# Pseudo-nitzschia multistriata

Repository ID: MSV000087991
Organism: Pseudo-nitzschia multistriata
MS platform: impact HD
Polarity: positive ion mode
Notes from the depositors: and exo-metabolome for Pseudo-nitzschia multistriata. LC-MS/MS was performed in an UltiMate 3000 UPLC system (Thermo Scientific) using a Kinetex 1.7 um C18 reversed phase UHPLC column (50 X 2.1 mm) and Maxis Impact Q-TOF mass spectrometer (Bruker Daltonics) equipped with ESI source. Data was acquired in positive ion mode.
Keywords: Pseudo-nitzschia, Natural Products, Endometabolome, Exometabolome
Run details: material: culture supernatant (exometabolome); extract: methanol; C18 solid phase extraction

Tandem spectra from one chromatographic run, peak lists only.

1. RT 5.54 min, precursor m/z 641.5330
641.5335 : 100
561.3966 : 18
562.3967 : 5
385.1700 : 4
639.4113 : 3
563.4044 : 2
123.0061 : 2
195.0735 : 2
639.5196 : 2
283.1568 : 1
237.0834 : 1
311.2798 : 1
341.1454 : 1
279.1334 : 1
166.0666 : 1
367.1560 : 1
163.0422 : 1
295.1322 : 1
328.0702 : 1
297.0786 : 1
253.0853 : 1
349.1483 : 1
123.0758 : 1
239.0689 : 1
345.1417 : 1
230.1116 : 1
476.2545 : 1
638.4643 : 1

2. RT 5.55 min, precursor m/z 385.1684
385.1678 : 100
382.3965 : 10
383.3958 : 6
255.0997 : 4
139.0405 : 4
382.3360 : 4
123.0050 : 4
237.0917 : 3
183.0364 : 3
383.1783 : 3
135.0823 : 3
124.0490 : 2
98.9433 : 2
137.0257 : 2
223.0701 : 2
80.0021 : 2
181.0553 : 2
112.0712 : 2
309.1103 : 2
209.0554 : 1
343.1219 : 1
193.0577 : 1
214.1914 : 1
161.0666 : 1
177.1030 : 1
265.1522 : 1
197.0527 : 1
228.9641 : 1
95.0422 : 1
233.0952 : 1
344.1122 : 1

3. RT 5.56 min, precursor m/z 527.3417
527.3416 : 100
456.2513 : 6
415.2106 : 3
455.2444 : 2
457.2558 : 2
270.2234 : 2
416.2141 : 1
267.0746 : 1
525.4473 : 1
525.2846 : 1
298.2565 : 1
181.0547 : 1
123.0060 : 1
268.0825 : 1
326.2905 : 1
458.2532 : 1

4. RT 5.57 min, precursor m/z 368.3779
368.3770 : 100
366.3045 : 38
366.2140 : 18
284.2764 : 18
309.1507 : 12
237.0894 : 11
179.0384 : 9
197.0931 : 8
124.0493 : 8
121.0646 : 8
195.0707 : 7
183.0338 : 7
310.1579 : 7
366.1514 : 6
123.0027 : 6
209.0551 : 5
137.0634 : 5
366.3610 : 5

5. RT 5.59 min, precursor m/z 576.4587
576.4594 : 100
334.2221 : 5
270.2265 : 4
195.0741 : 3
574.4399 : 3
98.9419 : 3
181.0581 : 3
118.0848 : 3
574.3373 : 2
191.0732 : 2
211.0719 : 2
193.0564 : 2
573.5128 : 2
363.1645 : 2
295.0988 : 2
239.1257 : 2
303.1402 : 2
385.1715 : 2
166.0638 : 2
99.0033 : 2
223.0675 : 2
313.1465 : 2
115.0363 : 2
113.0212 : 2
573.4405 : 2
97.0571 : 2
197.1035 : 2
275.1096 : 2
322.8934 : 2
209.0534 : 2
237.0897 : 2
327.0710 : 2
122.0611 : 2
255.0965 : 2
323.1389 : 2
217.0818 : 2

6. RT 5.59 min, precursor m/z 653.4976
653.4972 : 100
543.1887 : 4
313.1036 : 4
599.2527 : 3
600.2512 : 3
369.1729 : 3
180.9978 : 2
383.1750 : 2
385.1686 : 1
197.0509 : 1
544.1931 : 1
487.1165 : 1
367.1597 : 1
650.4419 : 1
123.0045 : 1
337.1878 : 1
341.1475 : 1
83.0035 : 1
227.0229 : 1
295.1390 : 1
223.0703 : 1
651.5560 : 1
149.0237 : 1
351.1400 : 1
339.0848 : 1
255.1002 : 1
137.0626 : 1
202.0828 : 1
399.2997 : 1
651.2858 : 1
132.1055 : 1
311.1328 : 1
347.1755 : 1
115.0463 : 1
152.0143 : 1
191.0395 : 1

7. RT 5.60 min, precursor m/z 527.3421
525.4464 : 100
527.3414 : 30
525.2851 : 17
485.3679 : 12

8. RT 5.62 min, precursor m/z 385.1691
385.1697 : 100
383.1743 : 67
142.9042 : 40
382.3976 : 5
98.9425 : 4
255.0994 : 4
123.0043 : 4
144.8990 : 4
304.2174 : 3
303.2086 : 3

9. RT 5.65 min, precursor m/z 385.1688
385.1681 : 100
383.1734 : 60
142.9045 : 56
382.3975 : 6
382.3359 : 6
383.3408 : 5
144.9018 : 4
179.0430 : 4
255.1000 : 4
179.0780 : 4
169.0579 : 3
123.0036 : 3
159.0858 : 3
304.2144 : 3
98.9423 : 3
311.1324 : 3
135.0798 : 3
312.1499 : 3
383.4017 : 3
181.0612 : 2
177.0590 : 2
158.0403 : 2

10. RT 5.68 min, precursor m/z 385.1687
385.1682 : 100
383.1739 : 52
142.9051 : 39
123.0046 : 10
382.3354 : 9
255.1015 : 9
383.3355 : 6
121.0649 : 5
179.0384 : 5
183.0394 : 5
107.0461 : 4
160.9140 : 4
98.9403 : 4
216.1533 : 4
343.1976 : 3
195.0758 : 3
254.0838 : 3
383.2316 : 3
144.9070 : 3
165.0214 : 3
237.0894 : 3
113.0224 : 3
149.1017 : 3
265.1393 : 3

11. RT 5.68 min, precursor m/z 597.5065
597.5056 : 100
124.0496 : 88
122.0586 : 24
363.1610 : 7
125.0519 : 6
595.3821 : 5

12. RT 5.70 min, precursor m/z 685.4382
685.4378 : 100
329.1448 : 6
683.4408 : 5
385.1690 : 4
211.0726 : 4
123.0033 : 3
386.1761 : 3
271.0980 : 3
309.1509 : 3
195.0758 : 3
345.1602 : 3
209.0547 : 3
683.3002 : 2
683.5744 : 2
177.0587 : 2
381.1805 : 2
255.1009 : 2
683.5015 : 2
193.0528 : 2
237.0863 : 2
137.0222 : 2
337.1102 : 2
293.1565 : 2
682.3680 : 2
181.0523 : 2
683.6295 : 2
140.0473 : 2
123.0425 : 2
569.3251 : 2
311.1327 : 2
323.1684 : 2
355.1987 : 2
514.2565 : 2
325.1434 : 2
122.0609 : 2
313.1479 : 2

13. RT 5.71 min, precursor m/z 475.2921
307.0935 : 100
251.0259 : 99
363.1607 : 80
308.0981 : 19
364.1652 : 16
252.0300 : 11
419.2253 : 8
473.3756 : 8
473.3344 : 5

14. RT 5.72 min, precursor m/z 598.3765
124.0496 : 100
122.0589 : 22
125.0521 : 8
363.1617 : 6

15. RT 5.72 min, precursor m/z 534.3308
363.1605 : 100
307.0936 : 53
364.1628 : 26
251.0271 : 24
419.2258 : 21
497.2737 : 19
308.0962 : 9
420.2259 : 5
441.2083 : 4

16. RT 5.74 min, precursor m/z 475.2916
251.0257 : 100
307.0936 : 80
363.1611 : 61
252.0283 : 18
364.1630 : 15
473.3760 : 13
308.0981 : 12
419.2271 : 7
147.0819 : 5

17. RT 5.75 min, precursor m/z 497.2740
497.2746 : 100
441.2115 : 40
442.2171 : 10
123.0042 : 7
495.3574 : 7
495.4318 : 4
209.0522 : 4
181.0534 : 4
235.1142 : 4
495.2567 : 4
295.1349 : 4
251.1026 : 4
223.0724 : 4
385.1419 : 3
163.0424 : 3
309.0953 : 3
102.0834 : 3
179.0385 : 3
237.0863 : 3
494.5600 : 3
451.3892 : 2
197.0488 : 2
295.0985 : 2
193.0580 : 2
495.5618 : 2
195.0738 : 2
291.1682 : 2
169.0142 : 2
279.1422 : 2
169.0531 : 2
494.4525 : 2
231.0954 : 2
325.1500 : 2
460.3613 : 2
413.1989 : 2

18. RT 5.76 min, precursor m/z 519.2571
519.2563 : 100
517.3750 : 7
307.0937 : 5
363.1625 : 5
197.0503 : 4
251.0281 : 3
123.0059 : 2
516.4162 : 2
419.2235 : 2
173.0500 : 2
255.1008 : 2
271.0999 : 2
308.0959 : 2
293.1519 : 2
166.0666 : 2
517.2603 : 1
237.0875 : 1
437.2296 : 1
89.0161 : 1
499.3125 : 1
118.0871 : 1
181.0546 : 1
283.0954 : 1
309.1497 : 1
141.0570 : 1
291.1500 : 1
181.0954 : 1
177.0560 : 1
83.0404 : 1
253.0774 : 1
443.3257 : 1
201.1345 : 1
119.0455 : 1
261.1253 : 1
404.1954 : 1
461.2872 : 1

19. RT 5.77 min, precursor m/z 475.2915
307.0938 : 100
251.0260 : 82
363.1608 : 63
308.0974 : 20
473.3735 : 19
364.1647 : 16
252.0302 : 11
419.2243 : 4

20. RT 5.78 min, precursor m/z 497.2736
497.2757 : 100
441.2085 : 34
442.2122 : 16
237.0884 : 11
495.2371 : 7
197.0526 : 6
437.2061 : 6
494.5565 : 6
177.0584 : 6
179.0745 : 6
181.0558 : 6
495.4294 : 6
123.0040 : 6
495.3582 : 5
253.1210 : 5
123.0438 : 5
193.0546 : 5
385.1457 : 5
295.1346 : 5
124.0496 : 4
121.0238 : 4
223.0665 : 4
349.1896 : 4
151.0433 : 4
123.0790 : 4
293.1159 : 4
267.0980 : 4
307.1354 : 4
137.0200 : 4
235.1087 : 4
209.0554 : 4
482.3952 : 4
413.2085 : 4
293.1557 : 4
495.5628 : 4
163.0434 : 3

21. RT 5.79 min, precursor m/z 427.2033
427.2026 : 100
142.9049 : 25
385.1708 : 5
347.2397 : 4
123.0033 : 2
237.0872 : 2
424.3869 : 2
386.1720 : 2
425.3837 : 2
179.0406 : 2
160.9164 : 1
425.2434 : 1
236.1111 : 1
167.9654 : 1
124.0503 : 1

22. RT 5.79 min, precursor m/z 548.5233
195.0963 : 100
133.0502 : 38
89.0148 : 25
363.1584 : 13
177.0823 : 13
151.0651 : 13
323.1259 : 12
509.3777 : 11
463.1789 : 7
123.0448 : 7
507.3563 : 7
545.4015 : 7
196.0998 : 7
307.0981 : 7
193.0546 : 6
279.1417 : 6
546.2974 : 6
209.0522 : 6
546.4031 : 6
181.0550 : 5
167.9662 : 5
427.2025 : 5
149.1003 : 5
321.1558 : 5
435.2608 : 5
169.0189 : 5
405.2626 : 4
197.0532 : 4
165.0228 : 4
275.1135 : 4
236.0692 : 4
251.1022 : 4
349.1649 : 4

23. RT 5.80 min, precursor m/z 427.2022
427.2026 : 100
142.9043 : 22
347.2408 : 6
385.1683 : 3
237.0896 : 2
160.9209 : 1
386.1705 : 1
144.9019 : 1
197.0515 : 1
348.2408 : 1
177.0620 : 1
235.1077 : 1
284.2798 : 1
167.9637 : 1
425.2051 : 1
179.0404 : 1
424.2881 : 1
209.0576 : 1

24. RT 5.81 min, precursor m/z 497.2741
497.2756 : 100
441.2091 : 26
495.2503 : 13
123.0045 : 12
442.2140 : 11
494.3249 : 10
237.0882 : 9
494.4342 : 9
295.1400 : 8
239.0659 : 8
494.5563 : 8
495.3267 : 8
495.3638 : 7
495.4289 : 7
251.1006 : 7
367.1674 : 6
235.1119 : 6
385.1456 : 6
235.0685 : 6
169.0191 : 6
277.1174 : 6
209.0554 : 5
309.1149 : 5
253.0824 : 5
311.1543 : 5
413.1683 : 5
223.0724 : 5
113.0178 : 5
201.1387 : 5
165.0198 : 5
351.1669 : 5
261.1744 : 4
263.1401 : 4
307.1328 : 4
295.1020 : 4
124.0471 : 4

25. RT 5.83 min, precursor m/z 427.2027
427.2020 : 100
142.9045 : 22
347.2411 : 6
385.1647 : 4
342.3526 : 4
284.2757 : 3
160.9184 : 2
424.4422 : 2
424.3820 : 2
285.2850 : 2
237.0898 : 2
348.2447 : 2
341.3467 : 2
167.9635 : 2
144.9035 : 2
123.0046 : 1
143.9067 : 1
256.2422 : 1
193.0522 : 1
123.0809 : 1
137.0241 : 1
173.0473 : 1
179.0378 : 1
425.3613 : 1
179.0773 : 1
267.1032 : 1
183.0347 : 1
121.0263 : 1
135.0839 : 1

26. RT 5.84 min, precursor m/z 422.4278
340.3441 : 100
422.4274 : 36
341.3477 : 24

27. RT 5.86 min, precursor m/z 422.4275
340.3438 : 100
422.4272 : 30
341.3469 : 24

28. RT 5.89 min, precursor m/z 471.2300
471.2308 : 100
142.9043 : 18
391.2695 : 4
469.3074 : 3
251.0264 : 3
468.4120 : 2
307.0956 : 2
160.9171 : 2
363.1611 : 2
468.5366 : 2
427.2019 : 2
209.0546 : 1
392.2721 : 1
197.0490 : 1
469.4215 : 1
263.1029 : 1

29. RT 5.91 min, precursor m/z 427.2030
427.2025 : 100
142.9037 : 22
385.1683 : 13
123.0048 : 10
167.9643 : 9
424.3840 : 8
237.0891 : 6
193.0550 : 5
183.0358 : 5
386.1697 : 5
347.2348 : 5
424.4439 : 3
425.3898 : 3
124.9831 : 3
163.1134 : 3
197.0494 : 3
253.1194 : 3
380.3758 : 3
425.2088 : 3
281.1233 : 3
425.2480 : 3
425.2868 : 3
342.3523 : 3
425.4406 : 3
267.1046 : 3
343.1216 : 3
348.2525 : 3
109.0612 : 3
163.0392 : 3
181.0562 : 3
351.1599 : 3
194.0628 : 3
151.0623 : 2
223.0703 : 2
160.9174 : 2
195.0693 : 2

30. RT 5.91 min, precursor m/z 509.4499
509.4492 : 100
369.2867 : 19
471.2311 : 4
370.2878 : 4
427.1984 : 3
123.0024 : 1
341.2540 : 1
507.3228 : 1
209.0524 : 1
251.1068 : 1
310.2616 : 1
449.2459 : 1
307.1373 : 1
506.4269 : 1

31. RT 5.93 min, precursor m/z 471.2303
471.2305 : 100
142.9040 : 16
391.2680 : 5
469.3083 : 3
468.4132 : 2
363.1579 : 2
123.0044 : 2
468.5343 : 1
251.0253 : 1
160.9162 : 1
307.0970 : 1
144.9016 : 1
209.0552 : 1
348.2490 : 1
386.1706 : 1

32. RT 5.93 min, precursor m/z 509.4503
509.4500 : 100
369.2865 : 13
370.2904 : 3
471.2321 : 3
341.2529 : 1
427.2009 : 1
507.3240 : 1
282.2243 : 1
209.0515 : 1
507.3590 : 1
310.2564 : 1
251.1105 : 1
197.0524 : 1
237.0876 : 1
507.2818 : 1
123.0049 : 1
179.0387 : 1
267.1014 : 1
217.1070 : 1
335.1695 : 1
123.0433 : 1
506.4688 : 1

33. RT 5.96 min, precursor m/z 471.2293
471.2301 : 100
142.9044 : 16
469.3084 : 7
251.0240 : 5
307.0961 : 4
363.1650 : 3
391.2701 : 3
123.0042 : 3
468.5353 : 3
468.4138 : 2
123.0426 : 2
469.3813 : 2
469.4191 : 2
392.2711 : 2
351.2771 : 2
169.0558 : 1
385.1653 : 1
89.0138 : 1
109.0608 : 1
468.3577 : 1
135.0818 : 1
105.0288 : 1
209.0528 : 1
237.0895 : 1
144.9023 : 1
160.9182 : 1
193.0538 : 1
151.1139 : 1
114.0522 : 1
467.5304 : 1
468.3321 : 1
225.0463 : 1
469.2397 : 1
163.1181 : 1
123.0796 : 1
122.0623 : 1

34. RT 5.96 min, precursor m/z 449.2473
369.2867 : 100
370.2899 : 25
446.3720 : 10
447.2863 : 7
447.4328 : 6
447.2224 : 5

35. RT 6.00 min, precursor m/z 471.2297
471.2305 : 100
469.3054 : 14
142.9054 : 13
307.0951 : 11
468.4157 : 11
391.2685 : 8
363.1611 : 6
251.0268 : 6
209.0530 : 5
181.0560 : 5
469.3789 : 5
237.0900 : 4
468.5369 : 4
193.0605 : 4
123.0036 : 4
267.1023 : 4
469.4151 : 3
123.0821 : 3
469.2414 : 3
385.1604 : 3
121.0244 : 3
311.1322 : 3
139.0411 : 2
183.0356 : 2
207.0754 : 2
468.3486 : 2
221.0896 : 2
173.0633 : 2
160.9181 : 2
167.0777 : 2
87.0020 : 2
386.1723 : 2
295.0989 : 2
122.0583 : 2
107.0439 : 2
351.2740 : 2

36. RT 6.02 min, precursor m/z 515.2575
515.2593 : 100
395.3022 : 5
142.9052 : 5
435.2948 : 3
513.4072 : 3
363.1595 : 2
237.0885 : 2
427.2066 : 2
295.1357 : 2
137.0203 : 2
123.0052 : 2
512.3992 : 1
436.2974 : 1
124.0492 : 1
95.0425 : 1
223.0715 : 1
307.0990 : 1
307.1357 : 1
181.0585 : 1
369.2818 : 1
293.1335 : 1
209.0557 : 1
183.0326 : 1
251.1047 : 1
195.0717 : 1
271.0883 : 1
122.0654 : 1
144.9048 : 1
197.0519 : 1
231.1175 : 1
173.0513 : 1
265.0887 : 1
179.0684 : 1
233.1085 : 1
116.0694 : 1
291.1439 : 1

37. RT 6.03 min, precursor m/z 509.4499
509.4496 : 100
369.2856 : 14
181.0542 : 8
370.2971 : 8
507.3193 : 8
193.0591 : 7
209.0534 : 7
253.0872 : 6
121.0631 : 6
237.0875 : 6
219.0724 : 5
133.0636 : 5
293.1582 : 5
124.0068 : 4
205.0572 : 4
307.1795 : 4
179.0464 : 4
97.0578 : 4
109.0613 : 4
279.1031 : 4
132.0636 : 4
377.2246 : 4
251.1008 : 4
249.0816 : 4
282.2603 : 4
447.2659 : 4
189.0654 : 4
375.2015 : 4
305.1606 : 4
324.1353 : 4
283.0966 : 3
95.0454 : 3
173.0412 : 3
427.2119 : 3
353.1413 : 3
109.0212 : 3

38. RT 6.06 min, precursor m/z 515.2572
515.2596 : 100
513.4087 : 9
395.3050 : 6
435.3009 : 6
142.9025 : 5
237.0854 : 5
137.0207 : 5
123.0039 : 4
181.0548 : 4
279.1014 : 4
363.1604 : 4
111.0419 : 3
195.0765 : 3
209.0523 : 3
197.0509 : 3
325.1390 : 3
512.3854 : 3
193.0567 : 3
427.2060 : 3
173.0490 : 3
147.0822 : 3
251.1069 : 3
271.0952 : 2
307.0927 : 2
281.1171 : 2
123.0449 : 2
267.0969 : 2
138.0345 : 2
268.1422 : 2
211.0680 : 2
255.1034 : 2
223.0694 : 2
383.1984 : 2
301.1245 : 2
513.2665 : 2
513.3503 : 2

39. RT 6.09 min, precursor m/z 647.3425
647.3423 : 100
527.3904 : 5
645.4903 : 3
559.2858 : 3
123.0058 : 1
305.1564 : 1
645.3428 : 1
431.1845 : 1
137.0196 : 1
295.1376 : 1
209.0543 : 1
239.0644 : 1
255.0983 : 1
323.1299 : 1
323.1638 : 1
171.1173 : 1
325.1522 : 1
567.3867 : 1
251.1097 : 1
327.1251 : 1
501.3639 : 1
505.3270 : 1
345.0601 : 1
351.2027 : 1
644.5659 : 1
269.1187 : 1
377.1872 : 1
267.0962 : 1
563.2452 : 1
173.0487 : 1
263.1056 : 1
283.0966 : 1
329.1418 : 1
197.0505 : 1
293.1540 : 1
528.3834 : 1

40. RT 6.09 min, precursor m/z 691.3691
691.3694 : 100
603.3124 : 4
571.4174 : 3
689.5158 : 3
137.0227 : 2
519.2647 : 2
421.2097 : 2
309.1120 : 1
688.4374 : 1
195.0674 : 1
329.1422 : 1
123.0047 : 1
311.1337 : 1
605.3154 : 1
285.0720 : 1
193.0566 : 1
255.1000 : 1
383.1964 : 1
323.1331 : 1
271.0986 : 1
181.0558 : 1
443.2187 : 1
572.4234 : 1
604.3130 : 1
341.1496 : 1
385.1695 : 1
425.2232 : 1
502.3811 : 1
116.1049 : 1
359.2315 : 1
406.2597 : 1
411.2326 : 1
136.0458 : 1
217.0858 : 1
688.5903 : 1
369.1674 : 1
